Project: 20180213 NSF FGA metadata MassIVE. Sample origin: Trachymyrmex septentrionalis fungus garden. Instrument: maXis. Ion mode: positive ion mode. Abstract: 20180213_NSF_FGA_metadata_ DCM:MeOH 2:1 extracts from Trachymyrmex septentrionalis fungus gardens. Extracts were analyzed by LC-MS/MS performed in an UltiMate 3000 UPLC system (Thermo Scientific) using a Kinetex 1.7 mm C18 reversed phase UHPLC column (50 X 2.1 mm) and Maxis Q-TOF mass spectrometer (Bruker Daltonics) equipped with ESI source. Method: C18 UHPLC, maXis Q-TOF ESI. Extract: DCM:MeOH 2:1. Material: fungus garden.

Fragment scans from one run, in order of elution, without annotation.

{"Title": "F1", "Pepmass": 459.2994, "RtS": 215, "ms2": {"163.071": 795,"171.023": 942,"272.867": 954,"286.886": 500,"293.107": 999,"336.047": 760,"351.092": 318,"445.721": 681}}

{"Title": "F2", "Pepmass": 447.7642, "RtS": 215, "ms2": {"133.083": 939,"144.077": 869,"166.092": 999,"177.116": 629,"188.911": 759,"205.132": 420,"221.140": 609,"239.149": 749,"273.145": 749,"288.117": 649,"303.112": 519,"341.232": 719,"351.196": 519,"351.807": 490,"383.172": 490,"399.206": 599,"431.250": 699,"442.201": 350}}

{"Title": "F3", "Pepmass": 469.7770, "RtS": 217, "ms2": {"99.984": 581,"102.063": 999,"133.082": 991,"146.091": 680,"174.072": 730,"175.098": 546,"177.092": 560,"177.113": 638,"195.118": 503,"221.121": 623,"243.143": 666,"287.154": 489,"295.195": 468,"344.875": 694,"385.166": 361,"393.989": 574,"402.849": 375,"407.201": 474,"411.180": 425,"412.287": 552,"430.293": 715,"434.016": 446,"447.234": 560,"450.123": 319,"467.154": 474,"468.094": 496}}

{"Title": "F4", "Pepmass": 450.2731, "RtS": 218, "ms2": {"102.065": 337,"133.083": 999,"137.102": 98,"159.103": 129,"177.108": 314,"200.014": 78,"281.068": 69,"283.182": 78,"298.986": 145,"313.201": 118,"313.223": 86,"328.007": 86,"334.816": 188,"341.234": 144,"346.830": 101,"359.014": 110,"378.147": 72,"402.812": 98,"419.166": 55}}

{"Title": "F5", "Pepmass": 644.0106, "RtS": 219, "ms2": {"226.974": 72,"248.959": 82,"262.873": 102,"267.120": 72,"284.821": 92,"285.973": 67,"294.037": 90,"294.188": 85,"373.188": 105,"376.953": 80,"385.173": 86,"413.069": 104,"451.367": 85,"455.961": 56,"463.000": 57,"471.925": 75,"477.927": 65,"496.793": 67,"515.834": 67,"518.017": 65,"520.002": 64,"536.988": 84,"540.046": 113,"562.006": 101,"581.809": 57,"581.995": 99,"582.829": 137,"602.021": 604,"603.014": 288,"604.013": 80,"617.978": 52,"622.031": 51,"623.985": 121,"639.964": 64,"640.968": 59,"644.006": 999}}

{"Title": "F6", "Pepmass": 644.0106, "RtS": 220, "ms2": {"100.946": 61,"119.083": 79,"270.978": 83,"281.924": 60,"292.893": 70,"331.965": 75,"332.943": 86,"335.147": 79,"372.212": 113,"392.756": 66,"393.970": 77,"448.919": 72,"455.999": 68,"480.668": 76,"494.986": 71,"518.016": 210,"539.939": 66,"540.007": 142,"541.010": 105,"577.970": 62,"582.024": 100,"582.331": 114,"583.063": 71,"589.385": 98,"595.977": 66,"598.927": 76,"602.027": 999,"603.030": 214,"603.104": 61,"619.960": 108,"622.034": 109,"631.969": 79,"639.910": 92,"639.999": 86,"640.991": 67,"644.014": 910}}

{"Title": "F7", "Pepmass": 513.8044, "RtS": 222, "ms2": {"133.084": 525,"144.082": 190,"166.086": 231,"175.096": 103,"176.098": 161,"177.110": 999,"193.061": 142,"229.154": 142,"232.125": 126,"244.132": 169,"262.125": 165,"287.148": 124,"309.192": 154,"310.200": 160,"323.077": 186,"324.936": 195,"347.144": 192,"350.109": 145,"353.210": 105,"392.968": 101,"393.210": 188,"394.214": 112,"395.020": 108,"462.021": 144,"491.252": 128}}

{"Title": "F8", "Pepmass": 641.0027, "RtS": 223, "ms2": {"135.001": 48,"142.937": 38,"227.017": 44,"234.926": 42,"255.963": 50,"263.145": 33,"268.987": 60,"296.002": 50,"302.826": 34,"324.181": 32,"330.003": 42,"430.459": 45,"434.000": 32,"456.000": 35,"457.140": 37,"469.218": 38,"472.098": 41,"540.015": 107,"542.008": 35,"544.819": 30,"546.926": 41,"557.165": 36,"566.186": 37,"582.010": 73,"582.041": 76,"582.861": 36,"600.512": 37,"602.019": 999,"602.147": 37,"603.027": 133,"604.017": 44,"631.002": 66,"640.999": 170}}

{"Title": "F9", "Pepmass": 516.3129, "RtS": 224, "ms2": {"102.066": 349,"113.057": 230,"133.085": 999,"134.092": 352,"138.083": 233,"146.092": 364,"177.110": 610,"216.910": 184,"221.137": 274,"243.128": 165,"248.918": 162,"266.167": 255,"269.184": 87,"274.888": 193,"282.779": 168,"286.114": 156,"297.896": 199,"319.088": 212,"339.065": 215,"341.016": 230,"353.120": 616,"365.050": 140,"397.882": 205,"399.139": 115,"432.998": 156,"433.136": 218,"459.925": 131,"479.423": 333,"499.243": 221}}

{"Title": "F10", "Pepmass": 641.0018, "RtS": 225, "ms2": {"186.954": 48,"191.949": 41,"253.020": 50,"311.077": 32,"320.984": 92,"325.214": 40,"373.959": 30,"393.973": 46,"420.814": 26,"457.195": 31,"457.986": 34,"461.917": 44,"474.175": 32,"476.897": 30,"510.803": 31,"518.000": 25,"519.993": 34,"538.027": 74,"540.003": 42,"563.022": 39,"580.998": 28,"582.015": 48,"602.024": 999,"603.037": 121,"607.583": 47,"641.004": 336}}

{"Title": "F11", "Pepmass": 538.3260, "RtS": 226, "ms2": {"102.060": 68,"124.079": 135,"124.094": 113,"133.083": 999,"159.099": 145,"177.042": 128,"177.107": 215,"203.126": 35,"221.134": 78,"223.158": 79,"229.144": 78,"239.111": 69,"239.151": 98,"241.822": 135,"271.102": 88,"291.018": 98,"300.115": 81,"300.968": 38,"341.231": 87,"350.992": 85,"360.044": 59,"378.153": 82,"397.237": 46,"409.650": 79,"419.013": 68,"419.724": 76,"447.758": 60,"527.275": 59,"535.297": 159,"538.331": 118}}

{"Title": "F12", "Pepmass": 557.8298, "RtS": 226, "ms2": {"115.075": 185,"117.090": 139,"133.083": 999,"144.070": 440,"159.105": 139,"177.110": 865,"178.114": 232,"179.077": 165,"197.941": 232,"221.136": 211,"237.135": 211,"265.110": 219,"265.163": 250,"268.154": 134,"317.075": 185,"327.890": 144,"338.979": 258,"341.237": 178,"353.222": 314,"357.248": 227,"392.195": 147,"419.226": 273,"463.214": 203,"479.209": 124,"521.199": 126,"524.264": 198,"542.253": 134}}

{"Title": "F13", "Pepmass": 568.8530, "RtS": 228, "ms2": {"133.082": 999,"144.071": 204,"177.112": 558,"188.101": 171,"197.058": 80,"211.026": 99,"243.928": 148,"245.135": 122,"247.065": 70,"252.816": 107,"283.030": 200,"305.133": 118,"309.890": 135,"326.208": 116,"327.225": 146,"342.244": 164,"353.893": 99,"360.229": 124,"396.038": 107,"422.908": 72,"446.929": 93,"463.238": 164,"482.253": 156,"483.961": 108,"502.255": 107,"503.452": 179,"507.765": 116,"523.294": 93,"526.287": 88}}

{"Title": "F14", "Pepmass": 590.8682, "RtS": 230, "ms2": {"102.091": 95,"123.078": 98,"124.079": 126,"131.068": 63,"133.082": 999,"144.072": 77,"155.094": 123,"160.898": 69,"166.085": 63,"175.095": 69,"177.109": 298,"178.118": 117,"178.149": 85,"204.094": 121,"217.104": 108,"221.032": 80,"222.061": 61,"223.154": 74,"231.110": 70,"265.161": 67,"279.234": 80,"295.211": 81,"307.021": 63,"331.167": 84,"351.181": 78,"359.804": 73,"365.013": 75,"369.966": 75,"370.249": 112,"372.218": 69,"375.197": 127,"392.905": 77,"396.432": 76,"526.969": 70,"526.998": 63,"531.203": 66}}

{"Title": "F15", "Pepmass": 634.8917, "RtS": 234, "ms2": {"124.080": 363,"133.085": 999,"170.855": 99,"177.109": 118,"177.134": 108,"186.855": 90,"204.925": 126,"210.114": 182,"217.819": 97,"219.124": 84,"221.131": 133,"222.138": 87,"255.049": 99,"265.158": 84,"312.208": 187,"315.049": 161,"336.128": 66,"370.792": 102,"392.864": 90,"409.051": 92,"415.245": 122,"431.218": 76,"458.059": 105,"464.792": 100,"468.777": 82,"473.218": 97,"481.162": 85,"492.729": 84,"504.906": 110,"504.979": 80,"544.922": 120,"572.733": 105,"573.131": 90,"595.050": 125,"599.379": 89,"601.828": 122}}

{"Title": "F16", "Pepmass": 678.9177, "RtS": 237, "ms2": {"133.082": 999,"134.087": 152,"158.115": 125,"175.093": 249,"177.107": 534,"178.856": 55,"180.906": 65,"195.032": 191,"218.868": 50,"221.131": 221,"229.147": 129,"230.932": 125,"239.144": 157,"243.001": 173,"249.153": 46,"278.861": 134,"302.153": 147,"329.153": 133,"353.219": 136,"364.926": 88,"371.239": 103,"375.205": 122,"485.998": 186,"508.916": 85,"512.675": 92,"551.030": 87,"560.084": 113,"566.287": 69,"589.938": 152,"621.012": 74,"622.028": 71,"639.023": 88,"639.308": 103,"659.968": 101,"665.987": 67,"666.967": 65}}

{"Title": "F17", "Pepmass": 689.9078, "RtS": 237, "ms2": {"117.088": 131,"131.072": 157,"133.085": 999,"144.078": 182,"166.091": 217,"177.113": 332,"178.112": 172,"185.013": 110,"208.153": 94,"221.141": 240,"239.100": 156,"265.169": 115,"266.155": 94,"267.176": 101,"275.124": 136,"292.044": 123,"299.108": 169,"319.160": 128,"359.259": 110,"387.008": 110,"418.339": 183,"421.221": 96,"441.955": 99,"469.959": 122,"488.314": 97,"494.735": 105,"540.009": 324,"577.806": 104,"602.041": 114,"622.029": 289,"648.988": 120,"649.365": 140,"649.967": 141,"678.921": 253,"681.409": 102,"687.946": 112}}

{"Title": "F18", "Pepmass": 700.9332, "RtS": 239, "ms2": {"133.086": 150,"177.113": 125,"221.145": 55,"223.159": 69,"234.879": 29,"263.103": 46,"309.189": 89,"421.028": 46,"441.257": 71,"491.968": 52,"506.990": 62,"510.029": 41,"527.018": 33,"534.803": 57,"574.662": 46,"578.256": 66,"579.906": 77,"598.721": 45,"602.024": 55,"603.019": 42,"612.311": 37,"622.014": 77,"622.091": 47,"632.554": 46,"640.494": 32,"642.927": 64,"643.570": 44,"643.927": 95,"644.014": 999,"644.799": 61,"645.021": 62,"675.952": 76,"697.957": 28}}

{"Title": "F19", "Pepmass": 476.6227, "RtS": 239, "ms2": {"111.074": 151,"113.073": 147,"115.075": 96,"124.083": 191,"133.084": 999,"169.083": 108,"177.113": 161,"188.073": 154,"198.958": 87,"203.105": 76,"211.026": 85,"218.084": 99,"221.137": 102,"224.149": 52,"258.088": 100,"270.161": 72,"283.166": 99,"309.179": 81,"318.208": 79,"323.891": 67,"337.960": 54,"362.956": 75,"372.084": 90,"373.891": 76,"391.192": 84,"394.861": 96,"397.833": 112,"412.016": 57,"415.985": 54,"458.209": 100}}

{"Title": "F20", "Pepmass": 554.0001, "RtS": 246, "ms2": {"115.073": 193,"133.081": 999,"134.087": 319,"144.074": 169,"146.090": 146,"159.101": 249,"160.042": 208,"166.090": 240,"177.109": 701,"221.142": 333,"232.119": 255,"239.145": 152,"250.104": 127,"269.939": 146,"270.179": 107,"270.851": 119,"309.157": 212,"326.898": 103,"332.216": 117,"338.261": 187,"343.994": 183,"349.019": 136,"351.898": 138,"393.815": 109,"398.205": 222,"409.186": 101,"416.099": 127,"438.231": 123,"469.145": 127,"475.142": 99,"516.169": 142,"524.284": 97}}

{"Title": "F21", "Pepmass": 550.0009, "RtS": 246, "ms2": {"102.065": 192,"114.063": 114,"115.075": 93,"133.083": 999,"134.086": 302,"141.112": 156,"143.060": 149,"147.042": 117,"155.096": 168,"159.076": 125,"175.091": 210,"177.113": 285,"178.113": 197,"188.917": 179,"221.128": 125,"270.952": 90,"289.097": 156,"326.757": 161,"332.182": 120,"370.002": 162,"373.076": 102,"392.198": 119,"399.033": 84,"409.025": 101,"410.875": 116,"411.976": 119,"422.795": 117,"423.093": 101,"443.968": 114,"447.992": 98,"449.225": 101,"452.986": 108,"468.887": 99,"481.250": 92,"491.298": 113,"527.223": 102}}

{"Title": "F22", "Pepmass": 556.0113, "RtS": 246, "ms2": {"102.063": 128,"125.064": 113,"131.067": 107,"133.083": 999,"134.841": 104,"146.095": 155,"155.097": 144,"166.082": 139,"174.070": 188,"177.111": 196,"182.995": 120,"195.113": 91,"196.084": 164,"199.102": 134,"206.996": 83,"221.145": 108,"232.126": 151,"240.114": 97,"241.940": 115,"249.089": 91,"265.167": 178,"267.921": 94,"276.170": 96,"287.140": 96,"299.038": 131,"299.096": 86,"308.198": 92,"323.015": 175,"340.226": 126,"349.186": 92,"378.828": 130,"394.830": 113,"429.181": 112,"504.746": 155,"518.341": 87,"526.284": 104}}

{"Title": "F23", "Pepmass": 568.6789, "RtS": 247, "ms2": {"117.090": 237,"118.095": 114,"124.065": 119,"131.070": 156,"132.073": 116,"133.084": 999,"134.089": 155,"146.055": 100,"152.104": 110,"155.094": 192,"169.083": 90,"174.888": 139,"175.096": 143,"177.105": 197,"197.024": 92,"199.094": 111,"220.128": 90,"238.157": 87,"247.030": 130,"265.148": 142,"267.336": 121,"277.076": 119,"344.931": 108,"349.174": 85,"354.834": 108,"366.343": 134,"419.233": 111,"467.975": 124,"479.238": 82,"499.718": 116,"502.006": 85,"524.067": 85,"539.997": 105,"551.306": 190}}

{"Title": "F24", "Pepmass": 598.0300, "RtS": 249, "ms2": {"102.065": 118,"124.074": 91,"133.085": 999,"152.056": 83,"175.101": 76,"177.107": 229,"201.058": 69,"211.107": 51,"218.099": 107,"249.128": 45,"256.148": 37,"265.164": 183,"303.030": 47,"307.826": 66,"340.127": 50,"384.723": 77,"393.185": 38,"393.221": 56,"398.168": 50,"441.264": 35,"463.251": 50,"483.285": 61,"502.908": 69,"525.286": 55,"538.064": 80,"550.957": 60,"558.037": 53,"571.346": 60,"595.332": 70}}

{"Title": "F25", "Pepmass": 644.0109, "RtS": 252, "ms2": {"127.989": 141,"133.080": 152,"135.090": 135,"144.071": 208,"166.084": 310,"177.108": 280,"182.060": 146,"196.085": 193,"221.135": 137,"242.103": 139,"254.084": 154,"300.087": 156,"309.188": 146,"317.993": 167,"332.799": 188,"333.948": 148,"342.993": 175,"365.966": 156,"374.022": 141,"402.971": 165,"413.959": 145,"424.919": 180,"453.998": 143,"480.003": 175,"517.993": 182,"538.004": 146,"539.999": 171,"582.014": 300,"602.021": 999,"603.031": 203,"604.023": 252,"629.310": 163,"637.983": 182,"639.966": 267,"640.999": 312,"644.002": 619}}

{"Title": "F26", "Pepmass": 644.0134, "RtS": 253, "ms2": {"126.958": 77,"132.980": 78,"133.087": 577,"134.087": 121,"164.089": 107,"178.116": 89,"188.003": 110,"212.132": 111,"220.127": 91,"229.929": 98,"254.137": 78,"303.119": 85,"312.010": 91,"316.996": 83,"343.144": 91,"393.951": 139,"403.443": 86,"416.897": 110,"422.835": 110,"436.008": 105,"440.120": 103,"449.229": 77,"481.257": 104,"498.058": 88,"538.003": 85,"602.022": 999,"602.599": 82,"602.981": 89,"603.030": 174,"613.356": 78,"619.962": 218,"637.971": 131,"639.969": 127,"640.951": 71,"644.005": 748}}

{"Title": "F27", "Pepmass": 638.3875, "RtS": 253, "ms2": {"102.064": 429,"115.073": 136,"124.052": 162,"124.080": 138,"131.071": 74,"133.083": 560,"161.116": 104,"168.012": 146,"168.106": 195,"177.110": 355,"179.128": 97,"199.119": 151,"219.136": 119,"237.147": 74,"243.939": 78,"265.160": 72,"283.172": 61,"309.186": 82,"323.228": 119,"329.246": 148,"341.205": 152,"387.231": 106,"401.193": 85,"436.744": 70,"461.000": 90,"469.831": 64,"488.947": 80,"518.011": 70,"522.048": 75,"530.079": 74,"539.991": 125,"582.015": 133,"602.026": 999,"603.024": 97,"604.023": 78,"623.035": 64}}

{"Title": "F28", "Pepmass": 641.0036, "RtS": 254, "ms2": {"133.086": 330,"159.979": 85,"170.014": 49,"188.108": 113,"207.928": 45,"246.974": 79,"288.104": 92,"289.153": 57,"319.988": 76,"328.967": 67,"338.109": 68,"383.144": 77,"404.871": 33,"413.696": 55,"430.202": 46,"435.039": 45,"435.225": 70,"455.978": 58,"490.020": 64,"497.998": 69,"507.770": 46,"530.069": 50,"534.262": 65,"539.998": 89,"548.781": 57,"576.774": 36,"578.949": 59,"594.246": 69,"598.046": 56,"602.024": 999,"603.035": 147,"604.017": 43,"611.319": 45,"622.021": 75,"631.030": 72,"637.983": 38}}

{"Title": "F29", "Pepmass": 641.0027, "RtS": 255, "ms2": {"124.078": 156,"170.030": 78,"177.110": 193,"309.031": 105,"350.873": 75,"373.267": 89,"377.016": 47,"394.911": 82,"396.841": 79,"401.810": 89,"414.972": 52,"471.001": 68,"474.944": 75,"480.895": 89,"482.743": 60,"498.231": 73,"518.023": 65,"539.993": 58,"543.096": 68,"558.113": 58,"562.033": 66,"573.958": 66,"579.734": 68,"583.012": 52,"586.306": 56,"602.023": 999,"602.099": 56,"603.037": 240,"622.016": 60,"625.007": 112,"641.010": 388}}

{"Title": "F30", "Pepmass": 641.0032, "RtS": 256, "ms2": {"133.085": 180,"138.976": 92,"168.104": 57,"174.070": 105,"179.023": 89,"222.963": 57,"249.168": 51,"270.989": 57,"288.926": 79,"299.980": 63,"300.960": 70,"319.983": 47,"340.861": 43,"348.094": 57,"363.204": 45,"417.927": 48,"425.373": 94,"436.999": 46,"457.976": 48,"460.199": 81,"518.018": 43,"518.986": 41,"522.009": 47,"538.014": 84,"539.563": 76,"582.048": 59,"599.013": 61,"602.023": 999,"602.124": 41,"603.025": 239,"604.215": 58,"608.990": 64,"637.984": 80}}

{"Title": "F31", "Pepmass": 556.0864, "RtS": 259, "ms2": {"102.063": 448,"113.060": 98,"116.062": 98,"117.091": 103,"133.083": 934,"134.082": 266,"135.114": 171,"138.131": 110,"141.091": 93,"160.047": 232,"165.081": 144,"175.090": 209,"177.108": 999,"212.132": 126,"221.136": 134,"267.167": 164,"276.964": 143,"283.173": 158,"287.003": 91,"293.156": 113,"335.234": 106,"349.176": 159,"355.181": 131,"373.251": 111,"376.210": 143,"379.682": 138,"392.063": 154,"431.044": 98,"471.000": 93,"472.245": 88,"495.077": 95,"495.917": 98,"503.321": 100,"520.283": 88,"525.336": 183,"554.042": 108}}

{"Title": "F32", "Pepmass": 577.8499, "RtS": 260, "ms2": {"102.065": 173,"124.080": 179,"131.069": 105,"133.084": 999,"142.085": 150,"152.887": 106,"175.092": 117,"177.112": 618,"178.106": 97,"184.067": 126,"203.104": 100,"211.074": 158,"214.100": 225,"219.130": 88,"220.876": 96,"221.103": 117,"221.135": 384,"234.141": 128,"264.048": 112,"265.165": 100,"303.116": 100,"330.902": 90,"337.006": 91,"337.162": 156,"343.054": 88,"371.217": 103,"413.069": 114,"434.997": 87,"454.708": 108,"468.923": 131,"481.245": 93,"482.144": 105,"517.075": 87,"534.978": 90}}

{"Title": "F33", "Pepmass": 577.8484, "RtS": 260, "ms2": {"102.061": 177,"117.090": 326,"133.080": 999,"133.108": 219,"146.090": 195,"155.104": 183,"177.109": 610,"196.900": 130,"219.136": 158,"239.141": 145,"265.167": 156,"303.146": 99,"312.199": 111,"318.943": 92,"366.156": 187,"393.210": 99,"394.192": 166,"398.010": 158,"403.207": 107,"420.989": 107,"452.844": 112,"471.813": 208,"476.990": 170,"495.967": 124,"511.924": 137,"519.217": 107,"520.321": 82,"525.316": 99,"538.632": 99,"565.305": 168,"569.264": 95,"569.303": 126,"570.324": 130}}

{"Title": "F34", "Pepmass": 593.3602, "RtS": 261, "ms2": {"102.066": 129,"124.063": 136,"124.081": 137,"133.086": 999,"151.101": 121,"170.018": 100,"177.113": 663,"179.028": 254,"188.102": 103,"190.096": 167,"193.036": 154,"195.108": 99,"196.087": 252,"199.122": 110,"223.197": 119,"236.059": 101,"243.142": 99,"245.131": 104,"265.157": 155,"301.842": 129,"331.695": 97,"365.020": 110,"368.860": 98,"385.210": 103,"393.239": 95,"394.214": 183,"400.833": 116,"404.215": 112,"428.231": 119,"437.232": 105,"446.118": 94,"463.274": 132,"472.242": 97,"477.987": 107,"481.261": 136,"516.264": 118}}

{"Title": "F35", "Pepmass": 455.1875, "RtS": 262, "ms2": {"129.064": 128,"224.838": 89,"234.938": 80,"235.079": 116,"253.152": 122,"323.215": 106,"345.244": 127,"396.974": 127,"397.005": 81,"415.800": 75,"455.190": 999}}

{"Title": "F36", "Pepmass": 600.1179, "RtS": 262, "ms2": {"97.062": 157,"102.067": 670,"113.059": 223,"115.072": 253,"124.077": 194,"133.086": 999,"146.093": 170,"155.094": 209,"161.129": 126,"174.071": 209,"175.061": 116,"177.114": 377,"178.109": 116,"196.079": 129,"217.133": 163,"221.142": 140,"274.995": 151,"277.847": 131,"331.057": 131,"343.010": 129,"355.013": 142,"357.058": 199,"357.244": 129,"371.217": 172,"395.205": 177,"397.254": 118,"434.942": 185,"452.951": 157,"480.961": 115,"482.245": 111,"483.137": 118,"488.974": 118,"498.222": 146,"525.280": 118,"527.837": 139,"584.823": 163}}

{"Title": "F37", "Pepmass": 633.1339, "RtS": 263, "ms2": {"102.065": 229,"122.059": 83,"124.078": 196,"133.085": 999,"134.069": 77,"134.090": 199,"138.029": 78,"144.072": 130,"146.089": 97,"159.098": 122,"166.091": 85,"175.092": 83,"177.110": 619,"179.122": 114,"183.075": 153,"190.120": 71,"210.110": 109,"212.135": 72,"221.136": 241,"222.141": 82,"230.890": 83,"236.150": 79,"239.144": 96,"241.135": 86,"245.139": 72,"309.195": 92,"333.181": 69,"427.487": 75,"437.231": 83,"449.248": 99,"481.260": 77,"529.662": 92,"547.279": 69,"556.792": 76,"590.951": 72,"626.129": 92}}

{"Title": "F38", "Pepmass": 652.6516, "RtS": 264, "ms2": {"102.064": 47,"103.064": 44,"111.072": 59,"115.072": 48,"117.088": 100,"124.079": 91,"133.083": 999,"133.110": 45,"134.082": 45,"139.052": 55,"144.073": 139,"155.099": 85,"170.023": 51,"175.092": 79,"177.111": 564,"178.115": 52,"188.104": 108,"193.105": 46,"199.086": 53,"199.121": 51,"211.042": 44,"212.094": 63,"219.120": 44,"221.136": 124,"271.098": 46,"276.159": 48,"346.204": 73,"349.192": 49,"405.225": 53,"433.905": 54,"493.247": 59,"502.557": 54,"526.303": 67,"533.217": 58,"569.301": 52,"624.580": 50}}

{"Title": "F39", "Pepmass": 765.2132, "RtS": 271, "ms2": {"120.076": 93,"124.076": 193,"131.067": 137,"133.085": 999,"135.115": 71,"144.071": 98,"146.089": 206,"155.104": 80,"162.119": 80,"164.103": 76,"166.088": 124,"168.112": 85,"175.101": 101,"177.109": 517,"179.028": 80,"182.051": 83,"188.101": 118,"199.121": 72,"199.783": 91,"203.132": 120,"215.109": 71,"218.099": 133,"219.111": 87,"221.135": 219,"262.125": 136,"267.175": 71,"277.088": 80,"328.208": 75,"336.657": 69,"456.869": 71,"485.294": 80,"560.308": 68,"708.546": 85,"721.956": 121,"762.444": 111,"763.445": 111}}

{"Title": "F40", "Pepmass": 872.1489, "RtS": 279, "ms2": {"190.845": 51,"247.128": 66,"249.089": 60,"251.121": 999,"251.751": 84,"252.132": 112,"253.133": 71,"271.076": 69,"292.152": 59,"296.855": 74,"299.082": 90,"330.082": 52,"418.871": 58,"426.125": 54,"445.158": 40,"466.767": 67,"490.781": 67,"540.000": 50,"545.163": 42,"546.125": 96,"571.547": 67,"593.912": 43,"617.834": 66,"643.758": 49,"643.883": 54,"644.017": 707,"644.132": 63,"645.019": 168,"653.483": 46,"657.130": 50,"686.975": 47,"701.387": 58,"715.940": 93,"748.872": 58,"768.928": 47,"846.481": 116}}
